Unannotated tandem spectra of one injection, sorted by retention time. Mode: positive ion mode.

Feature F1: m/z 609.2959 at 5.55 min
125.0992 (38)
149.0613 (89)
189.1111 (39)
209.0797 (103)
227.1279 (49)
251.1271 (44)
261.1121 (44)
337.1071 (72)
337.2363 (68)
365.1407 (170)
371.2121 (42)
421.1869 (110)
422.1952 (40)
423.2047 (156)
435.2108 (44)
437.2186 (67)
549.2413 (73)
606.3357 (52)
606.3836 (42)
607.3146 (100)
607.3480 (125)
609.2951 (1000)

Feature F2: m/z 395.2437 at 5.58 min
117.0690 (60)
119.0894 (54)
149.0599 (102)
157.1018 (76)
160.9913 (65)
163.1128 (51)
193.1232 (52)
209.0524 (91)
227.0628 (112)
245.0712 (115)
259.1705 (93)
263.0822 (79)
292.2035 (118)
302.1923 (79)
335.1946 (86)
353.2029 (51)
376.2618 (1000)
377.2650 (319)
378.2715 (65)
393.2269 (102)
393.2647 (93)
395.2420 (616)

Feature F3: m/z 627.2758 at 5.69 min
213.1128 (307)
217.0485 (94)
227.1312 (308)
228.1337 (100)
245.0692 (145)
249.0666 (135)
263.0862 (122)
389.1783 (74)
439.1722 (454)
453.1840 (260)
454.1882 (122)
457.1830 (229)
471.1890 (82)
507.2209 (80)
565.2328 (83)
567.2388 (99)
624.0392 (764)
624.3163 (88)
624.4357 (194)
625.0414 (141)
625.3206 (158)
627.2773 (1000)

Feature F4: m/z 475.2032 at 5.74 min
105.0352 (379)
106.0371 (48)
149.0248 (281)
149.0611 (1000)
150.0633 (79)
161.0371 (261)
163.0764 (671)
164.0797 (94)
193.0883 (72)
223.0965 (65)
257.1007 (183)
261.1138 (75)
295.1472 (48)
299.1000 (44)
355.1713 (301)
356.1744 (63)
361.1302 (155)
415.1894 (354)
416.1933 (67)
419.1482 (49)
429.3419 (65)
473.2574 (73)

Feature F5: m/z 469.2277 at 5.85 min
105.0332 (111)
105.0703 (66)
107.0848 (66)
117.0682 (81)
131.0489 (76)
131.0857 (73)
135.0452 (79)
149.0611 (401)
163.0766 (79)
197.0972 (80)
211.0856 (77)
233.0806 (240)
259.1344 (1000)
260.1394 (171)
261.1114 (650)
262.1130 (78)
277.1465 (84)
303.1617 (519)
304.1631 (75)
353.1970 (84)
409.2183 (70)
467.2598 (97)

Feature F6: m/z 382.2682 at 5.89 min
171.0637 (1000)
172.0679 (63)
173.0796 (270)
382.2678 (604)

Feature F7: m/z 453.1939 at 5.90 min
95.0856 (70)
105.0711 (32)
106.0676 (26)
131.0875 (38)
137.0365 (68)
141.0532 (34)
147.1175 (52)
149.0621 (45)
151.1138 (35)
158.0594 (36)
161.0373 (42)
163.0741 (39)
165.1271 (26)
173.1344 (34)
179.0033 (31)
179.0483 (115)
215.0248 (28)
241.1069 (34)
257.0514 (34)
263.0867 (29)
451.2672 (167)
453.1918 (1000)

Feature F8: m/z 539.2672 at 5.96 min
105.0710 (298)
106.0746 (48)
187.0527 (1000)
188.0565 (92)
243.1155 (162)
299.1779 (83)

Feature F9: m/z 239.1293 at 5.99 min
77.0382 (47)
105.0342 (1000)
106.0367 (106)
160.9919 (48)
163.0779 (234)
179.0030 (168)
197.0128 (93)
213.0061 (67)
215.0259 (101)

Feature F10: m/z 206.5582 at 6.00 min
77.0385 (111)
95.0495 (93)
105.0346 (1000)
106.0398 (54)
117.0015 (43)
147.9848 (162)
160.9918 (546)
165.9961 (115)
179.0029 (594)
180.0053 (49)
184.0056 (148)
197.0132 (489)
202.0163 (53)

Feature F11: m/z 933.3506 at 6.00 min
469.0515 (85)
619.2308 (1000)
620.2343 (350)
621.2320 (114)
637.2412 (104)

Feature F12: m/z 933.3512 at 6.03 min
451.0416 (43)
469.0522 (99)
619.2308 (1000)
620.2339 (340)
621.2324 (111)
637.2413 (104)

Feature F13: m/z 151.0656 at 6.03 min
77.0398 (262)
95.0502 (87)
105.0346 (1000)
106.0379 (136)
149.0605 (167)

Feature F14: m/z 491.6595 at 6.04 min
105.0344 (537)
106.0376 (46)
149.0606 (847)
150.0639 (81)
160.9922 (98)
179.0029 (101)
197.0137 (99)
215.0240 (95)
249.0451 (64)
267.0559 (96)
285.0670 (81)
334.0985 (1000)
335.1010 (117)
345.0674 (44)
371.0835 (207)
389.0937 (96)
475.1110 (479)
476.1139 (131)

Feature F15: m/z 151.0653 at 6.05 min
77.0399 (259)
95.0502 (91)
105.0346 (1000)
106.0379 (138)
149.0605 (173)

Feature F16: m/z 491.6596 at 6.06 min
105.0344 (559)
106.0377 (43)
149.0607 (886)
150.0640 (82)
160.9921 (95)
179.0028 (97)
197.0134 (105)
215.0242 (90)
249.0451 (66)
267.0563 (99)
285.0666 (77)
334.0986 (1000)
335.1015 (121)
345.0675 (47)
371.0835 (206)
372.0862 (41)
389.0941 (99)
475.1111 (486)
476.1145 (129)

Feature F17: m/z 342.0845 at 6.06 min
77.0407 (47)
105.0343 (1000)
106.0380 (88)
149.0606 (648)
150.0640 (63)
163.0767 (62)
182.9741 (52)
194.9756 (60)
212.9867 (99)
220.9908 (92)
239.0010 (143)
265.0152 (94)
283.0283 (144)

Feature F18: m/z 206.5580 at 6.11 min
77.0392 (97)
95.0487 (56)
105.0345 (1000)
106.0374 (98)
117.0028 (51)
147.9832 (169)
160.9927 (656)
165.9935 (158)
179.0025 (626)
180.0074 (69)
182.9982 (40)
184.0075 (105)
197.0133 (765)
198.0190 (48)
202.0149 (70)

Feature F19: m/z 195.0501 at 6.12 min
77.0388 (130)
95.0488 (56)
105.0345 (1000)
106.0373 (73)
107.0510 (85)
117.0019 (55)
135.0457 (162)
147.9829 (126)
160.9925 (500)
161.9946 (53)
165.9931 (196)
179.0022 (680)
184.0062 (105)

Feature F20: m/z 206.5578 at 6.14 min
77.0405 (117)
81.0344 (64)
95.0505 (93)
105.0344 (1000)
106.0380 (90)
117.0018 (90)
147.9847 (103)
148.0854 (45)
160.9929 (613)
161.9951 (72)
165.9936 (116)
179.0021 (669)
180.0063 (43)
184.0045 (167)
197.0127 (650)
198.0145 (73)
202.0134 (69)

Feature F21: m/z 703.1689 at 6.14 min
149.0607 (79)
267.0571 (40)
285.0664 (47)
389.0491 (404)
390.0536 (80)
391.0471 (122)
407.0601 (1000)
408.0633 (193)
409.0580 (298)
410.0608 (46)

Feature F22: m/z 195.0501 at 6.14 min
77.0393 (138)
91.0539 (68)
105.0347 (941)
106.0390 (129)
107.0485 (83)
117.0017 (58)
135.0461 (158)
147.9831 (305)
160.9925 (804)
165.9929 (225)
179.0025 (1000)
184.0040 (165)

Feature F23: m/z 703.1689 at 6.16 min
149.0600 (84)
267.0553 (60)
285.0659 (66)
389.0494 (412)
390.0527 (79)
391.0477 (123)
407.0600 (1000)
408.0634 (205)
409.0581 (334)
410.0600 (41)

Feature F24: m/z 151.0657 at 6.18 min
77.0400 (265)
95.0499 (91)
105.0345 (1000)
106.0384 (124)
149.0606 (136)

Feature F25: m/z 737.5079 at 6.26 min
337.1079 (7)
381.2647 (5)
614.2767 (5)
674.3042 (13)
734.3275 (26)
735.3267 (11)
735.4868 (7)
737.5080 (1000)

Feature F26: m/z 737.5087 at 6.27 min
337.1065 (8)
381.2047 (16)
381.2642 (13)
383.2792 (13)
614.2855 (7)
674.3000 (13)
734.3264 (21)
735.3208 (10)
737.5084 (1000)

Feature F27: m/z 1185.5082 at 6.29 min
503.2809 (8)
563.3058 (10)
564.3110 (7)
945.4194 (8)
1005.4384 (15)
1006.4506 (8)
1065.4637 (49)
1066.4674 (27)
1067.4711 (7)
1125.4824 (173)
1126.4868 (85)
1127.4935 (36)
1128.4977 (7)
1185.5046 (1000)

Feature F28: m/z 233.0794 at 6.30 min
73.0312 (162)
91.0584 (49)
101.0241 (1000)
102.0289 (179)
105.0330 (90)
122.0391 (55)
156.9833 (89)
187.1148 (53)
197.0131 (61)
213.0434 (57)

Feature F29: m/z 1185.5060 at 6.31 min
443.2608 (9)
563.3063 (13)
623.3239 (9)
945.4213 (10)
946.4213 (7)
1005.4403 (15)
1065.4646 (50)
1066.4650 (25)
1067.4752 (13)
1125.4854 (158)
1126.4860 (100)
1127.4937 (31)
1128.4935 (7)
1185.5040 (1000)

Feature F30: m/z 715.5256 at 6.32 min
99.0812 (145)
115.0760 (139)
117.0914 (1000)
157.1015 (109)
163.0740 (132)
175.1329 (509)
176.1374 (130)
231.0619 (112)
233.1721 (131)
239.0793 (102)
245.0792 (604)
246.0818 (294)
315.1933 (105)
337.1053 (637)
338.1073 (333)
397.1305 (257)
399.0804 (108)
399.2551 (126)
401.2252 (117)
405.2250 (90)
713.3856 (133)
713.4741 (114)

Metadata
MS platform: maXis
Sample: material: swab; dose: high
Title: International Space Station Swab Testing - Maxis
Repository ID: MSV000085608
